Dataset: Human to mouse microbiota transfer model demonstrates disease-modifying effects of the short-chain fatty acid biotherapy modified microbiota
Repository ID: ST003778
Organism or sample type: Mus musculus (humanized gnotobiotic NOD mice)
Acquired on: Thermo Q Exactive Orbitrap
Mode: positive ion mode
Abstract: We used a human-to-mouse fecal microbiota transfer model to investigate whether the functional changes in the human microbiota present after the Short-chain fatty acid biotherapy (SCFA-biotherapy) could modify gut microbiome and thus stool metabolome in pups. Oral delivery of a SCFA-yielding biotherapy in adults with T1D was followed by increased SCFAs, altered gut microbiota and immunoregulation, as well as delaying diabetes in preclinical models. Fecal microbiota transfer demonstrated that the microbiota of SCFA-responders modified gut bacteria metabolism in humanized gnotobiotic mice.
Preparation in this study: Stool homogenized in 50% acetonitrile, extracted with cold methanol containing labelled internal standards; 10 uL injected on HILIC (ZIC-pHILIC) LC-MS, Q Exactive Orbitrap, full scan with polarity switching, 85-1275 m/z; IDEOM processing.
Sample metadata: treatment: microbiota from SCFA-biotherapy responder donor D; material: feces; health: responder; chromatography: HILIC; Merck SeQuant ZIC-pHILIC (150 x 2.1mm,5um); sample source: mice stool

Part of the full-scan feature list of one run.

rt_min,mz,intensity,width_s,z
11.16,311.122,5.6e7,19,-
11.16,139.051,1.2e7,20,-
11.18,184.072,1.1e7,22,-
11.19,289.140,1.3e8,18,1
11.21,312.126,7.8e6,19,-
11.21,204.033,7.4e6,18,-
11.24,206.046,2.1e7,15,-
11.24,219.135,8.7e6,15,1
11.24,494.179,6.9e6,12,1
11.24,374.157,6.9e6,49,1
11.25,184.064,2.6e8,14,1
11.25,128.071,9.5e6,27,1
11.25,160.097,6.9e6,20,1
11.27,154.050,2.8e7,14,1
11.29,160.061,1.5e7,22,1
11.33,260.113,1.0e7,22,1
11.33,245.161,8.0e6,14,1
11.35,150.059,7.3e7,15,1
11.35,133.032,1.4e7,15,-
11.38,216.099,6.1e6,31,-
11.39,170.082,2.7e7,16,-
11.39,156.073,5.7e6,14,-
11.42,174.113,4.6e7,15,1
11.44,157.061,8.7e7,15,1
11.44,307.166,8.6e6,17,1
11.48,327.167,2.2e7,39,1
11.48,302.136,1.3e7,35,-
11.48,283.129,8.3e6,19,1
11.48,294.120,6.0e6,19,-
11.53,174.077,6.1e6,20,-
11.55,188.092,2.3e7,36,1
11.58,187.108,2.1e7,22,1
11.58,186.113,1.1e7,17,1
11.58,188.071,6.3e6,18,-
11.59,258.182,3.1e7,14,1
11.59,345.178,1.9e7,17,-
11.61,205.098,1.4e7,18,-
11.61,218.129,8.6e6,17,-
11.62,261.145,7.2e6,24,-
11.64,290.124,9.0e6,20,-
11.64,295.166,7.9e6,18,1
11.65,189.124,1.9e8,15,1
11.65,162.113,3.7e7,14,1
11.65,204.087,2.0e7,19,-
11.65,204.135,1.8e7,18,1
11.65,222.098,1.1e7,17,-
11.65,130.050,1.1e7,15,-
11.67,186.077,5.8e6,22,-
11.68,229.069,9.5e6,23,1
11.68,277.090,6.8e6,27,-
11.71,244.080,1.3e7,17,-
11.74,184.061,6.4e7,35,1
11.76,200.104,1.8e7,27,-
11.76,260.125,8.0e6,39,-
11.79,341.207,8.1e6,16,1
11.81,276.156,2.8e7,18,-
11.81,259.141,8.0e6,15,1
11.85,264.109,7.2e6,42,-
11.87,275.124,5.9e6,49,-
11.88,244.093,2.2e7,17,1
11.88,112.051,9.4e6,16,-
11.88,266.075,8.4e6,16,1
11.88,331.162,8.1e6,20,1
11.88,184.072,6.2e6,27,-
11.90,281.150,2.3e7,16,1
11.96,274.093,4.5e7,25,-
11.96,198.088,6.9e6,17,-
12.00,314.085,2.2e7,45,1
12.00,173.043,1.1e7,22,1
12.05,211.072,7.4e6,16,1
12.05,230.103,7.0e6,21,1
12.06,242.103,1.5e7,18,1
12.09,175.108,7.7e6,15,1
12.14,303.119,2.2e7,23,1
12.16,318.130,1.0e7,27,1
12.16,203.103,6.0e6,22,1
12.16,239.140,5.7e6,17,1
12.17,172.109,1.4e7,15,1
12.17,246.109,6.2e6,30,1
12.22,130.087,3.9e7,15,1
12.26,192.087,7.7e6,22,-
12.26,397.136,6.1e6,20,1
12.28,296.100,1.7e7,25,-
12.28,335.161,1.3e7,15,1
12.29,289.152,7.0e6,15,1
12.32,371.193,8.4e6,18,1
12.35,124.100,9.9e6,16,-
12.37,118.086,5.7e7,16,1
12.37,347.096,6.3e6,20,1
12.43,189.124,2.6e7,15,-
12.44,232.130,1.2e7,15,1
12.47,218.114,1.8e7,18,1
12.49,190.108,3.9e7,29,1
12.49,182.093,2.2e7,25,-
12.49,152.057,8.1e6,17,-
12.52,270.097,8.4e6,49,1
12.55,230.114,1.1e8,18,1
12.55,202.083,1.1e7,17,1
12.64,176.129,6.7e6,14,1
12.66,116.071,8.6e8,15,1
12.66,284.100,6.5e6,15,-
12.67,122.085,3.8e7,15,-
12.67,170.093,1.1e7,17,1
12.69,116.079,6.6e6,12,-
12.69,116.057,6.6e6,9,-
12.70,254.103,1.8e7,39,1
12.70,229.155,1.1e7,14,-
12.70,332.076,8.1e6,15,1
12.70,273.145,7.5e6,16,-
12.73,128.954,2.0e7,92,-
12.73,178.108,9.1e6,17,-
12.73,286.128,7.4e6,19,-
12.73,198.088,5.9e6,23,1
12.75,361.172,3.2e7,24,1
12.75,288.204,2.6e7,18,1
12.75,322.188,7.9e6,22,-
12.76,220.118,8.3e6,36,-
12.78,257.086,1.4e7,14,-
12.78,190.144,1.3e7,15,1
12.79,158.093,1.4e7,15,-
12.79,156.077,1.0e7,17,1
12.81,124.040,2.3e7,16,1
12.81,160.097,1.5e7,40,-
12.81,174.077,1.2e7,29,-
12.82,256.082,1.1e8,15,-
12.85,272.113,9.0e6,17,-
12.88,164.092,3.0e7,15,1
12.88,199.083,1.8e7,19,1
12.88,260.197,7.9e6,20,1
12.88,328.116,7.4e6,21,1
12.90,264.108,1.7e7,33,1
12.96,286.090,9.4e6,25,-
12.99,162.113,1.9e8,13,1
12.99,160.134,3.4e7,13,1
12.99,290.136,6.6e6,39,-
13.00,146.118,2.4e8,14,1
13.00,165.055,1.3e7,18,-
13.00,323.064,6.1e6,15,-
13.02,305.135,2.8e7,26,1
13.02,327.117,1.8e7,39,-
13.02,277.090,7.1e6,19,-
13.03,182.082,1.0e8,17,1
13.03,364.199,5.8e6,18,-
13.05,146.082,2.2e7,21,1
13.05,136.076,9.3e6,17,1
13.06,134.082,5.9e6,16,-
13.10,276.120,2.7e7,25,-
13.11,231.146,9.9e6,15,1
13.11,220.082,6.4e6,16,1
13.17,281.150,6.7e6,14,1
13.19,357.178,8.1e6,22,1
13.20,166.054,1.1e7,18,1
13.26,175.108,8.2e6,23,-
13.26,258.109,5.7e6,22,-
13.31,320.146,9.8e6,38,-
13.32,176.092,7.1e7,17,1
13.32,203.140,1.2e7,15,1
13.32,205.083,6.3e6,16,1
13.34,315.155,8.3e6,18,-
13.35,337.138,8.3e6,15,-
13.35,310.114,8.3e6,25,-
13.35,246.109,5.8e6,17,1
13.39,162.077,5.8e6,45,-
13.40,262.140,8.7e6,17,1
13.43,259.129,1.4e7,39,-
13.45,255.146,9.5e6,19,-
13.49,260.124,3.0e7,36,1
13.51,323.183,9.1e6,22,-
13.51,370.198,8.6e6,17,-
13.52,228.098,5.8e6,14,1
13.54,189.124,5.7e6,16,1
13.58,286.140,1.1e7,17,-
13.60,304.149,1.2e7,18,1
13.60,364.148,1.2e7,18,-
13.62,342.166,2.0e7,19,1
13.63,239.140,7.3e6,15,1
13.65,365.182,3.1e7,16,1
13.65,303.119,9.8e6,28,1
13.72,283.141,1.5e7,21,1
13.74,168.077,2.3e8,18,1
13.74,140.035,2.0e7,32,1
13.74,130.087,1.0e7,21,1
13.80,214.072,7.6e6,27,-
13.81,241.130,1.3e7,16,-
13.90,272.125,5.4e7,16,1
13.95,322.177,5.7e6,16,-
13.97,306.119,9.1e6,23,-
13.98,90.055,9.5e6,12,-
14.01,176.092,1.1e7,37,-
14.03,104.071,1.2e7,16,1
14.04,285.145,8.0e6,16,-
14.07,258.110,9.0e6,15,1
14.10,224.113,6.7e6,26,-
14.15,205.082,6.9e6,17,1
14.16,269.114,1.4e7,15,1
14.19,297.145,1.1e7,16,1
14.19,219.135,9.9e6,16,1
14.21,273.145,6.3e6,16,1
14.24,291.156,1.9e7,16,1
14.26,146.082,9.6e6,20,-
14.33,276.144,1.6e7,19,-
14.33,269.150,1.0e7,20,-
14.33,204.087,6.0e6,19,-
14.35,239.140,1.1e7,15,-
14.38,301.152,8.4e6,18,1
14.39,226.072,1.1e7,15,-
14.41,132.066,3.2e7,15,-
14.44,212.054,7.5e6,31,1
14.44,256.093,7.3e6,16,1
14.45,190.072,3.4e7,21,1
14.45,307.150,2.4e7,21,-
14.45,159.077,8.1e6,15,1
14.47,120.066,2.8e7,18,-
14.51,110.071,6.7e6,17,1
14.51,356.182,6.4e6,15,-
14.53,156.077,1.2e8,17,1
14.56,217.130,1.6e7,15,1
14.59,132.077,3.6e7,15,1
14.59,230.114,1.4e7,17,1
14.60,203.053,2.3e7,26,1
14.64,316.151,1.1e7,16,1
14.67,302.135,1.2e7,22,-
14.68,225.124,4.7e7,14,1
14.71,229.130,4.7e7,25,1
14.71,204.098,5.6e6,20,1
14.73,189.124,6.2e7,15,1
14.73,134.081,1.4e7,17,1
14.73,129.066,1.0e7,16,1
14.73,229.119,7.1e6,88,-
14.76,175.072,3.9e7,16,1
14.76,90.055,2.6e7,5,1
14.76,273.156,1.8e7,31,1
14.82,145.097,1.5e7,17,1
14.83,331.126,1.1e7,18,1
14.83,102.055,7.0e6,20,-
14.85,417.199,1.7e7,43,-
14.85,272.124,1.0e7,16,1
14.85,274.140,6.0e6,19,-
14.89,148.061,3.8e8,16,1
14.89,299.160,2.5e7,15,1
14.89,306.118,1.0e7,18,1
14.97,130.050,9.8e7,21,1
14.97,490.177,5.8e6,12,1
14.99,227.140,1.4e7,21,1
14.99,148.080,9.5e6,16,-
14.99,357.166,8.1e6,16,1
15.00,175.108,1.0e7,14,1
15.00,190.119,7.8e6,15,-
15.03,325.113,6.4e6,16,1
15.05,147.077,1.6e8,16,-
15.05,146.093,2.4e7,14,-
15.05,224.056,6.9e6,18,1
15.06,360.150,8.4e7,16,-
15.06,154.088,1.1e7,16,-
15.06,343.124,5.8e6,16,1
15.08,271.129,1.7e7,16,1
15.08,188.056,6.7e6,16,1
15.09,365.106,3.1e7,16,1
15.09,308.134,6.8e6,22,-
15.11,361.154,1.2e7,16,-
15.11,381.080,7.0e6,16,1
15.12,285.120,6.8e6,16,1
15.17,320.146,4.3e7,16,1
15.17,312.083,6.3e6,17,-
15.17,262.140,5.6e6,15,1
15.21,255.134,1.1e8,15,1
15.26,134.045,1.4e7,16,-
15.30,307.150,6.9e6,19,-
15.33,331.125,1.2e7,16,1
15.35,104.071,7.6e6,6,-
15.37,118.086,3.3e8,15,1
15.37,101.060,3.2e7,15,1
15.37,100.076,1.7e7,15,1
15.37,329.172,6.2e6,21,-
15.40,205.082,6.7e6,18,-
15.43,122.081,1.4e7,18,1
15.44,126.022,4.0e7,16,1
15.44,203.114,6.3e6,14,-
15.46,198.098,1.8e7,41,1
15.46,148.097,1.2e7,15,1
15.47,216.064,9.8e6,15,1
15.50,146.082,1.6e7,24,1
15.52,184.074,1.2e7,38,-
15.53,219.027,1.7e7,16,-
15.55,321.130,1.1e7,15,1
15.56,276.120,2.6e7,30,-
15.56,332.157,6.8e6,16,-
15.59,272.136,1.0e7,18,1
15.61,434.190,4.3e7,30,1
15.61,259.141,5.6e6,16,1
15.63,275.161,9.9e6,19,1
15.69,303.167,1.2e7,17,-
15.76,164.092,2.0e7,15,-
15.78,134.081,6.3e7,14,1
15.79,323.145,5.8e6,35,-
15.81,371.182,7.0e6,16,-
15.84,399.145,7.3e6,22,1
15.87,176.103,7.8e7,14,1
15.89,159.077,2.8e7,14,1
15.90,214.059,1.4e7,14,1
15.92,192.160,1.2e7,17,1
15.93,106.050,9.5e6,14,1
15.98,246.157,5.9e6,28,1
16.03,315.155,3.0e7,28,1
16.03,230.187,5.7e6,21,1
16.06,288.094,7.8e6,91,-
16.07,381.080,9.1e6,41,-
16.09,281.150,1.5e7,14,1
16.21,134.082,2.0e7,16,1
16.24,204.099,6.2e6,26,-
16.43,383.229,3.1e7,18,1
16.49,168.030,6.2e6,18,1
16.50,148.097,6.7e6,50,-
16.54,297.145,4.9e7,16,1
16.54,263.161,8.3e6,17,1
16.55,276.120,2.2e7,34,1
16.55,301.151,9.9e6,50,1
16.60,369.214,1.7e7,17,1
16.63,329.157,6.7e6,42,1
16.70,250.052,6.5e6,85,1
16.75,249.145,1.1e7,18,1
16.76,391.171,2.1e7,16,1
16.80,202.132,9.0e6,15,2
16.84,219.135,2.8e7,15,1
16.86,359.168,6.9e6,18,1
16.87,247.141,3.0e7,15,1
16.90,232.141,5.7e6,20,-
17.01,291.167,1.8e7,16,1
17.07,265.130,6.1e6,22,1
17.09,399.225,6.1e6,17,1
17.10,187.145,7.6e6,25,1
17.12,319.162,1.8e7,16,1
17.13,349.136,1.0e7,15,1
17.41,277.151,8.8e6,15,1
17.47,329.157,7.5e6,15,1
17.50,309.166,1.3e7,24,1
17.53,216.147,1.1e7,15,2
17.64,267.171,2.2e7,43,1
17.67,276.119,7.0e6,40,1
17.69,205.119,2.0e7,14,1
17.72,321.177,1.0e7,14,-
18.06,294.182,6.6e6,24,-
18.08,148.133,5.3e8,24,1
18.19,188.176,7.3e6,340,-
18.30,246.182,7.9e7,30,-
18.35,247.185,8.9e6,30,1
18.41,337.172,3.0e7,18,1
18.66,247.166,1.1e7,23,-
18.72,124.087,3.8e7,32,1
18.78,159.150,1.0e7,29,1
18.97,266.187,7.6e6,37,1
19.08,351.176,8.1e6,21,1
19.25,227.176,1.1e7,335,-
19.46,252.171,1.6e7,26,1
19.57,226.156,9.0e7,29,1
19.57,209.129,5.6e6,32,-
19.64,315.171,1.7e7,32,-
19.79,212.140,1.5e8,29,1
19.79,237.160,1.3e7,43,-
19.79,234.109,8.3e6,21,1
19.80,195.113,1.8e7,30,1
19.95,227.140,2.1e7,43,-
20.01,144.618,3.2e7,18,1
20.02,375.192,2.5e7,25,1
20.02,288.229,1.2e7,18,1
20.02,341.207,8.3e6,18,1
20.04,145.134,4.9e7,29,-
20.15,137.610,1.3e7,17,-
20.18,266.161,5.7e6,20,-
20.26,361.197,6.3e6,22,-
20.28,282.182,8.1e6,25,-
20.28,373.234,6.3e6,444,-
20.28,356.218,6.3e6,24,-
20.31,340.260,4.6e7,223,2
20.32,294.181,1.1e7,17,1
20.32,342.203,7.0e6,30,-
20.37,151.600,1.0e7,7,-
20.39,151.649,2.6e7,5,2
20.39,238.155,2.3e7,30,-
20.40,151.579,8.3e6,15,2
20.40,292.152,6.1e6,21,-
20.42,302.244,5.2e7,14,1
20.43,151.626,4.1e9,15,2
20.43,104.107,2.7e7,5,-
20.43,128.623,5.6e6,7,-
20.45,244.179,7.4e6,15,-
20.46,243.171,8.5e6,17,-
20.48,253.155,1.9e7,23,1
20.50,151.643,1.7e7,9,-
20.53,144.618,7.9e7,15,1
20.54,268.166,7.0e6,25,1
20.56,151.606,1.8e7,5,-
20.56,145.120,1.3e7,14,-
20.65,104.107,1.2e8,19,1
20.72,302.171,1.1e7,15,-
20.73,257.150,2.6e7,21,1
20.73,298.176,9.0e6,14,1
20.73,367.234,6.6e6,15,-
20.73,372.213,6.2e6,20,-
20.75,358.198,1.2e7,28,1
